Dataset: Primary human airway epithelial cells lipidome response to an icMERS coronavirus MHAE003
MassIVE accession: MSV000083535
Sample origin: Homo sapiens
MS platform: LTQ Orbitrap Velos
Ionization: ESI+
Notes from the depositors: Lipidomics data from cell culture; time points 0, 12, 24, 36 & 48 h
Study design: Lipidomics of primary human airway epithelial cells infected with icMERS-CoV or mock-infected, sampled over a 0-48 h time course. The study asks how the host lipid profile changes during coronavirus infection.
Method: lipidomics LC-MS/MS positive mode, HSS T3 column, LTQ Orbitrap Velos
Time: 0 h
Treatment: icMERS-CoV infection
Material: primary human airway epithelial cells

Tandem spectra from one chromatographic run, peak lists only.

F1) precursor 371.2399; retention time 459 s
(355.2723 | 3), (353.3884 | 16), (339.4113 | 4), (335.2776 | 1), (327.2151 | 10), (326.3469 | 100), (311.3461 | 8), (259.2980 | 2)
(195.1736 | 1), (181.1647 | 3)

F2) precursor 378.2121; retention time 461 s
(360.2635 | 85), (360.1848 | 33), (303.1894 | 21), (294.1894 | 21), (294.1366 | 100), (292.2022 | 36), (277.1913 | 33), (248.1271 | 19)
(239.1977 | 25), (140.1429 | 17)

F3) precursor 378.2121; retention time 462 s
(361.3068 | 24), (360.3495 | 100), (359.3405 | 11), (346.1722 | 10), (342.3982 | 9), (332.3074 | 9), (315.2910 | 9), (294.2775 | 17)
(277.2817 | 41), (123.1268 | 10)

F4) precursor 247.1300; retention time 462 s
(247.1328 | 100), (229.1585 | 10), (229.1222 | 22), (219.1378 | 9), (201.1272 | 26), (189.1271 | 7), (173.0959 | 7), (149.0595 | 19)
(147.0802 | 12), (135.0803 | 6)

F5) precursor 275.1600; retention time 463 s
(258.2173 | 7), (257.2927 | 100), (233.2251 | 21), (229.2454 | 18), (219.1804 | 16), (217.2343 | 25), (215.1782 | 15), (189.1974 | 8)
(153.0873 | 14), (149.1326 | 24)

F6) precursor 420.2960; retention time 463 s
(402.2695 | 4), (375.2467 | 100), (374.2422 | 20), (362.2465 | 3), (319.1844 | 21), (318.1812 | 11), (293.2054 | 5), (292.2016 | 5)
(220.1332 | 3), (123.1160 | 4)

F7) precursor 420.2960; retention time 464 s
(403.3441 | 25), (402.4057 | 31), (388.4568 | 7), (385.4063 | 6), (376.2558 | 5), (375.3944 | 100), (374.3518 | 35), (357.3236 | 5)
(319.2370 | 5), (318.3882 | 7)

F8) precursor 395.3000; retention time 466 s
(378.4584 | 100), (377.4520 | 26), (376.4440 | 2), (363.3547 | 5), (350.3810 | 35), (337.3613 | 3), (336.3938 | 2), (335.3850 | 4)
(294.3159 | 4), (277.3074 | 12)

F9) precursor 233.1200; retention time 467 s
(233.1172 | 100), (215.1434 | 6), (215.1065 | 28), (205.1221 | 14), (191.1066 | 4), (187.1116 | 18), (177.0908 | 5), (159.0805 | 5)
(149.0596 | 22), (135.0804 | 5)

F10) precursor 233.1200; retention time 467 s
(215.2185 | 100), (205.2050 | 44), (191.1765 | 19), (189.1857 | 12), (187.1860 | 29), (177.1418 | 22), (175.1653 | 16), (163.1977 | 10)
(149.1270 | 20), (135.0833 | 7)

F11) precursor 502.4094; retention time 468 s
(487.5529 | 11), (485.4354 | 14), (484.4890 | 24), (470.4957 | 15), (457.5281 | 10), (439.3769 | 15), (400.4937 | 9), (389.4577 | 100)
(363.4406 | 95), (348.4216 | 22)

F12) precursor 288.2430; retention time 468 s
(271.2671 | 100), (270.3258 | 61), (260.3070 | 7), (256.2735 | 6), (246.2594 | 7), (242.2431 | 8), (232.2325 | 11), (228.0579 | 10)
(201.2085 | 6), (165.1880 | 7)

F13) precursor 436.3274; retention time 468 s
(418.2782 | 4), (391.2776 | 34), (377.2624 | 100), (376.2599 | 17), (332.8467 | 5), (233.1499 | 10), (202.1060 | 7), (140.1435 | 5)
(108.0443 | 5), (102.0909 | 5)

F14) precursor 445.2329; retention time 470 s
(429.2925 | 100), (427.3760 | 42), (400.4448 | 54), (399.4476 | 14), (381.3870 | 15), (371.3260 | 32), (338.9169 | 13), (329.3654 | 21)
(313.3879 | 17), (311.3149 | 30)

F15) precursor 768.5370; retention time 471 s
(751.7052 | 100), (750.5687 | 21), (723.8462 | 13), (708.5652 | 18), (687.5342 | 30), (670.8945 | 14), (605.8586 | 13), (523.7928 | 13)
(391.3230 | 12), (376.4640 | 27)

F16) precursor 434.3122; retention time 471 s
(434.3118 | 44), (415.9419 | 7), (394.2770 | 7), (376.2592 | 100), (256.7764 | 8), (171.0620 | 7), (122.0688 | 9), (121.0648 | 18)
(106.0732 | 25), (105.0699 | 50)

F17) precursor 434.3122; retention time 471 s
(417.4029 | 4), (416.4043 | 22), (390.3750 | 3), (389.3055 | 100), (388.3992 | 30), (377.3649 | 10), (376.4052 | 50), (371.3841 | 19)
(353.2573 | 4), (268.2213 | 5)

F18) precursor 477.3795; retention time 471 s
(459.5021 | 7), (445.4689 | 3), (432.3783 | 5), (378.4512 | 19), (377.4380 | 67), (376.4547 | 100), (365.4521 | 29), (364.4468 | 91)
(337.2047 | 3), (140.1267 | 3)

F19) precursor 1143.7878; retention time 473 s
(1087.6107 | 100), (1064.0577 | 40), (948.8883 | 22), (883.9020 | 76), (866.3568 | 23), (809.1251 | 21), (711.4498 | 87), (694.4231 | 22)
(685.5891 | 47), (625.0242 | 25)

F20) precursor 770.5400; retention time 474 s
(753.7452 | 100), (752.6311 | 98), (738.8750 | 60), (735.6754 | 53), (713.1251 | 71), (696.3438 | 98), (513.4532 | 49), (395.3686 | 61)
(383.3666 | 47), (171.1959 | 84)

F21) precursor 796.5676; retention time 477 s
(779.6041 | 40), (778.5984 | 100), (764.8605 | 35), (760.4406 | 31), (747.7537 | 35), (661.6202 | 31), (589.9508 | 41), (546.6346 | 37)
(440.5173 | 32), (421.4514 | 95)

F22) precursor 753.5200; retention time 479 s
(378.4287 | 64), (377.4173 | 100), (376.4182 | 59)

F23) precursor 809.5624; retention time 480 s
(791.8558 | 27), (762.6318 | 11), (745.1732 | 12), (723.4888 | 10), (717.7443 | 11), (538.6035 | 9), (527.0787 | 10), (434.2995 | 100)
(416.3170 | 69), (376.3712 | 77)

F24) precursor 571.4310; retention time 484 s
(554.5406 | 2), (553.5904 | 8), (552.6815 | 3), (539.5650 | 3), (513.4566 | 3), (385.2023 | 3), (195.1396 | 100), (179.2315 | 7)
(125.1671 | 2), (122.1223 | 7)

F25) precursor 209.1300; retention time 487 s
(181.1883 | 64), (167.9369 | 2), (167.1548 | 34), (148.1921 | 1), (139.1166 | 4), (135.8622 | 3), (126.0762 | 100), (125.1620 | 23)
(124.1087 | 2), (109.1310 | 12)

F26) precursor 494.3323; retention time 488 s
(477.5148 | 3), (476.2989 | 11), (460.4509 | 15), (382.3486 | 9), (381.3886 | 11), (377.4483 | 4), (376.3944 | 21), (339.3739 | 3)
(307.3284 | 31), (119.1422 | 100)

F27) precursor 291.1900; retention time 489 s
(274.3026 | 22), (273.2175 | 100), (249.2732 | 9), (245.2101 | 19), (233.2627 | 15), (217.2443 | 7), (209.2091 | 44), (169.0895 | 8)
(163.1870 | 9), (149.1373 | 16)

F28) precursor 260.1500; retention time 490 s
(245.2943 | 34), (242.2968 | 18), (217.2403 | 100), (214.2448 | 5)

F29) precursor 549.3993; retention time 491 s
(376.2590 | 11), (174.1487 | 62), (156.1382 | 100), (98.0964 | 8)

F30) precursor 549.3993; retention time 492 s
(532.1934 | 6), (531.5663 | 100), (529.9025 | 1), (376.4556 | 57), (174.8713 | 2), (174.1766 | 20)

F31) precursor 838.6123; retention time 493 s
(820.7192 | 52), (751.7867 | 77), (740.9460 | 32), (654.0042 | 45), (651.7404 | 37), (651.0627 | 70), (631.8414 | 100), (463.3727 | 32)
(462.4348 | 23), (208.0962 | 33)

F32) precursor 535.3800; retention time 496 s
(376.2592 | 18), (353.2288 | 1), (160.1330 | 87), (142.1225 | 100)

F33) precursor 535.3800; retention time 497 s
(518.1940 | 5), (517.5409 | 100), (503.5413 | 1), (377.0987 | 7), (376.4143 | 70), (160.2032 | 14), (142.1262 | 7)

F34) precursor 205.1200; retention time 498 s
(187.1741 | 52), (178.1210 | 4), (177.1849 | 100), (163.1931 | 47), (145.1503 | 2), (130.1427 | 1), (111.0689 | 3), (99.0537 | 1)
(84.9837 | 2)

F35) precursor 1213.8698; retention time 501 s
(1195.8351 | 100), (1178.7765 | 48), (1157.0776 | 43), (1127.9744 | 42), (1127.2585 | 62), (1105.7965 | 54), (907.8104 | 33), (848.3705 | 39)
(771.5386 | 36), (611.7034 | 42)

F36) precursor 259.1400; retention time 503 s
(242.2419 | 3), (231.2600 | 7), (222.9766 | 3), (217.2109 | 100), (215.2573 | 5), (203.8402 | 4), (203.1349 | 29), (201.2170 | 12)
(185.2048 | 7), (137.1750 | 18)

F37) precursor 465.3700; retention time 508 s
(447.5440 | 13), (446.4896 | 5), (407.3283 | 3), (405.4453 | 4), (379.3361 | 3), (378.3575 | 36), (377.3608 | 72), (376.3506 | 100)
(353.3417 | 3), (352.3733 | 8)

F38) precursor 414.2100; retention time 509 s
(398.4203 | 9), (397.4125 | 73), (396.4478 | 100), (379.3990 | 28), (378.4032 | 13), (368.7441 | 12), (351.4296 | 47), (339.3739 | 10)
(330.3785 | 11), (269.3059 | 9)

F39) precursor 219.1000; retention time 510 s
(209.2188 | 3), (202.2076 | 4), (201.2416 | 33), (192.2030 | 56), (191.1224 | 100), (177.2256 | 15), (159.1872 | 8), (135.1570 | 20)
(134.1021 | 3), (69.0634 | 3)

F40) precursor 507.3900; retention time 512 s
(490.5680 | 5), (489.4860 | 17), (475.5015 | 3), (456.5372 | 11), (449.5091 | 3), (420.4913 | 2), (395.4146 | 100), (394.4240 | 2)
(377.3919 | 4), (376.4236 | 37)

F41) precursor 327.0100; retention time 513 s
(309.3481 | 7), (291.2595 | 2), (251.0843 | 100), (225.2734 | 2), (205.1493 | 5), (175.1064 | 11), (99.0143 | 1)

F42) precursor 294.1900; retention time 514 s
(276.3006 | 26), (220.2646 | 5), (219.1042 | 3), (212.0458 | 3), (211.2337 | 28), (210.2417 | 100), (209.2382 | 55), (164.1723 | 3)

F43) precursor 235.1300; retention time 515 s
(217.8372 | 16), (217.2279 | 100), (189.9313 | 2), (189.2332 | 9), (179.2237 | 22), (177.1925 | 2), (163.1724 | 2), (149.1846 | 5)
(135.1520 | 2)

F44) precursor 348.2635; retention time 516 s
(331.3965 | 9), (329.6716 | 8), (307.3833 | 5), (306.3724 | 80), (292.3276 | 100), (264.2831 | 44), (250.2582 | 4), (213.1856 | 5)
(206.2176 | 5), (204.2080 | 6)

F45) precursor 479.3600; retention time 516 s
(461.5049 | 18), (435.4594 | 19), (434.4587 | 5), (419.4632 | 1), (379.3068 | 1), (378.4630 | 10), (377.3973 | 13), (376.4509 | 100)
(367.4098 | 2), (366.4203 | 2)

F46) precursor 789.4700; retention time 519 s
(789.4592 | 27), (604.5383 | 13), (432.2152 | 17), (414.2054 | 100), (376.2520 | 3), (302.1761 | 3), (293.1724 | 3), (171.1378 | 5)
(103.0386 | 3), (90.0526 | 2)

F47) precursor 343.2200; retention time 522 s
(326.3266 | 14), (325.3037 | 100), (307.3789 | 11), (286.3219 | 26), (285.2335 | 11), (283.2427 | 13), (260.2898 | 30), (259.2971 | 13)
(258.3062 | 13), (243.2265 | 36)

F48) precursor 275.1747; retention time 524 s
(258.3246 | 13), (257.3050 | 100), (229.2521 | 36), (228.2399 | 10), (217.2464 | 19), (216.1848 | 10), (215.1568 | 11), (201.0105 | 11)
(175.2063 | 7), (149.0938 | 28)

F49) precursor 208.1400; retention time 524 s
(180.2291 | 100), (151.1567 | 15), (149.1693 | 37), (138.1100 | 11), (137.1727 | 7), (125.1341 | 44), (124.1362 | 7)

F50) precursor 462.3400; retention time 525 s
(445.3216 | 100), (444.4949 | 54), (417.3680 | 21), (416.4334 | 12), (378.3315 | 8), (377.4118 | 12), (376.4057 | 50), (375.4161 | 23)
(360.3690 | 19), (292.3404 | 13)

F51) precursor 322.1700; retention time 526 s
(305.2834 | 16), (304.3529 | 100), (291.3580 | 13), (286.3031 | 6), (279.2867 | 4), (267.1348 | 5), (262.2779 | 4), (259.0215 | 5)
(249.2537 | 5), (248.2826 | 23)

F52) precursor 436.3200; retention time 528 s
(391.2756 | 5), (377.2622 | 100), (376.2591 | 13), (352.1852 | 16), (335.7302 | 4), (297.7022 | 5), (182.0953 | 3), (130.1562 | 3)
(115.0800 | 3), (102.0909 | 7)

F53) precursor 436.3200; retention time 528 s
(418.4475 | 42), (404.3771 | 6), (401.3585 | 4), (378.4369 | 12), (377.4564 | 100), (376.4001 | 22), (373.3737 | 4), (353.3852 | 3)
(352.2665 | 6), (336.3853 | 3)

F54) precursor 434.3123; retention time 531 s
(417.4111 | 15), (416.3021 | 81), (398.4308 | 7), (389.3038 | 11), (377.4337 | 14), (376.4381 | 100), (371.2620 | 8), (334.8177 | 97)
(332.3337 | 10), (295.3278 | 7)

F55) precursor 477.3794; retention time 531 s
(460.4325 | 6), (459.5081 | 14), (445.4742 | 6), (432.4279 | 4), (419.4325 | 7), (390.3972 | 13), (377.4279 | 65), (376.4277 | 100)
(364.4493 | 7), (209.2190 | 35)

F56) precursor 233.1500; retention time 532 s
(233.1537 | 100), (215.1430 | 24), (205.1222 | 13), (191.1065 | 5), (187.1116 | 8), (177.0910 | 7), (175.1116 | 5), (149.0596 | 28)
(135.0803 | 60), (107.0491 | 5)

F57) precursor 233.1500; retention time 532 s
(215.9653 | 11), (215.2599 | 100), (187.2013 | 10), (177.1793 | 8), (161.9656 | 1), (161.0773 | 6), (149.1962 | 35), (137.1306 | 2)
(135.1317 | 50), (123.1423 | 2)

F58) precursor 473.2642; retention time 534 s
(456.3893 | 26), (455.4479 | 62), (454.5510 | 29), (441.4590 | 30), (426.5210 | 18), (417.4238 | 15), (413.4276 | 22), (410.4347 | 16)
(374.4180 | 100), (370.4557 | 21)

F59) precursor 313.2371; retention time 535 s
(295.3361 | 100), (283.3233 | 19), (277.3352 | 18), (253.2804 | 7), (249.3088 | 6), (239.2607 | 7), (191.1993 | 20), (171.1900 | 14)
(155.1863 | 15), (99.1332 | 39)

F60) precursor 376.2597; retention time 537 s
(358.3548 | 100), (331.2725 | 5), (293.3347 | 89), (292.3193 | 11), (209.1810 | 10), (138.1712 | 6)
